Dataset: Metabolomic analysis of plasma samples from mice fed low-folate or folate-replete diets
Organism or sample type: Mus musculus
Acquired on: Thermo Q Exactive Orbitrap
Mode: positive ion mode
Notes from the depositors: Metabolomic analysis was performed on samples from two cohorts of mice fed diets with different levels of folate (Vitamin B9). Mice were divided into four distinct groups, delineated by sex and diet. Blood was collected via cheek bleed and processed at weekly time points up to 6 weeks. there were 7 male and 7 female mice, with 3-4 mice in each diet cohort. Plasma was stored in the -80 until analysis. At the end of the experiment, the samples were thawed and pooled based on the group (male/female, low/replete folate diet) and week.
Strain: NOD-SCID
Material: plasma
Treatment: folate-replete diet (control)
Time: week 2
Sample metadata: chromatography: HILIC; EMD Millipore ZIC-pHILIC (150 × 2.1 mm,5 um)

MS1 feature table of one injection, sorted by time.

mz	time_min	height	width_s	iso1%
307.951	7.45	1.2e5	9	-
75.077	7.45	1.1e5	8	-
107.830	7.45	1.0e5	11	-
219.019	7.47	9.7e5	13	-
872.026	7.47	9.3e5	9	-
221.017	7.47	4.4e5	15	-
968.028	7.47	2.5e5	17	-
371.122	7.47	2.0e5	12	-
154.027	7.47	1.8e5	6	-
278.123	7.47	1.8e5	18	-
783.381	7.47	1.7e5	13	-
225.033	7.47	1.7e5	13	-
416.028	7.47	1.6e5	30	-
84.508	7.47	1.2e5	5	-
190.050	7.47	1.0e5	9	-
107.632	7.47	1.0e5	14	-
107.644	7.47	9.8e4	11	-
160.035	7.49	9.9e5	12	-
138.053	7.49	6.8e5	11	-
121.087	7.49	4.2e5	13	-
498.281	7.49	3.2e5	12	-
878.998	7.49	2.3e5	18	-
166.048	7.49	2.0e5	7	-
297.080	7.49	1.9e5	8	-
74.072	7.49	1.4e5	12	-
368.166	7.49	1.3e5	6	-
814.627	7.49	1.2e5	20	-
138.055	7.49	9.6e4	13	-
893.147	7.51	6.9e5	30	-
969.361	7.51	4.8e5	19	-
157.097	7.51	4.2e5	18	-
194.048	7.51	3.0e5	17	-
333.172	7.51	2.6e5	19	-
729.244	7.51	1.9e5	9	-
231.134	7.51	1.6e5	12	-
98.060	7.51	9.6e4	12	-
969.252	7.53	7.8e5	21	-
116.077	7.53	6.5e5	13	-
871.525	7.53	4.4e5	40	-
737.253	7.53	3.5e5	13	-
